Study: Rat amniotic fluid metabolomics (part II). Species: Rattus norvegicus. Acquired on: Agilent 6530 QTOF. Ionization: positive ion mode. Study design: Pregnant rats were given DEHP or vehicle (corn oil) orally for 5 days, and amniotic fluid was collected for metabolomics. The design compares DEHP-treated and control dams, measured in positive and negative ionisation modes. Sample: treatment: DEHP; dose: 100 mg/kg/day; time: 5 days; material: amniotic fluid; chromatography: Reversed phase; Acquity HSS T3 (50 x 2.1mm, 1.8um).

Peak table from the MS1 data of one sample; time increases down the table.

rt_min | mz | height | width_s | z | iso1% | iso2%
24.75 | 167.068 | 4.4e3 | 7 | - | - | -
24.75 | 295.190 | 2.3e3 | 5 | - | - | -
24.75 | 168.016 | 2.0e3 | 25 | - | - | -
24.75 | 483.384 | 1.8e3 | 3 | - | - | -
24.76 | 768.587 | 9.7e3 | 5 | 1 | 54 | 24
24.76 | 185.108 | 5.2e3 | 9 | - | - | -
24.76 | 133.968 | 1.9e3 | 10 | - | - | -
24.77 | 146.956 | 2.7e3 | 5 | - | - | -
24.77 | 786.582 | 2.4e3 | 10 | - | - | -
24.77 | 398.288 | 2.4e3 | 6 | - | - | -
24.77 | 378.751 | 1.9e3 | 4 | - | - | -
24.78 | 851.713 | 2.3e3 | 8 | 1 | 56 | -
24.78 | 379.248 | 2.1e3 | 7 | - | - | -
24.78 | 861.657 | 1.8e3 | 6 | - | - | -
24.79 | 770.060 | 2.4e3 | 6 | - | - | -
24.79 | 786.568 | 2.2e3 | 7 | 2 | 67 | -
24.79 | 774.562 | 1.9e3 | 5 | 2 | 95 | -
24.79 | 818.567 | 2.3e3 | 6 | - | - | -
24.80 | 862.511 | 7.5e3 | 6 | 1 | 55 | 58
24.80 | 766.572 | 7.0e3 | 8 | 1 | 49 | -
24.80 | 798.543 | 2.6e3 | 5 | 1 | 64 | 57
24.80 | 744.588 | 2.5e3 | 8 | 1 | 61 | -
24.81 | 788.543 | 7.2e3 | 5 | 2 | 92 | -
24.81 | 408.756 | 5.9e3 | 6 | 2 | 48 | -
24.81 | 451.749 | 5.0e3 | 7 | 2 | 49 | -
24.81 | 852.525 | 4.7e3 | 7 | - | - | -
24.81 | 813.550 | 4.1e3 | 5 | 2 | 88 | -
24.81 | 465.248 | 4.0e3 | 8 | 2 | 36 | -
24.81 | 854.486 | 3.7e3 | 5 | - | - | -
24.81 | 391.775 | 3.0e3 | 7 | 2 | 71 | -
24.81 | 808.556 | 2.9e3 | 4 | - | - | -
24.81 | 853.506 | 2.8e3 | 5 | - | - | -
24.81 | 936.502 | 2.7e3 | 10 | - | - | -
24.81 | 809.041 | 2.1e3 | 4 | 2 | 116 | -
24.81 | 902.505 | 2.0e3 | 6 | - | - | -
24.81 | 407.759 | 2.0e3 | 10 | - | - | -
24.81 | 847.534 | 2.0e3 | 5 | 2 | 87 | -
24.82 | 339.183 | 7.1e3 | 5 | 1 | 21 | 41
24.82 | 843.531 | 4.0e3 | 7 | - | - | -
24.82 | 591.266 | 3.5e3 | 7 | 1 | 35 | -
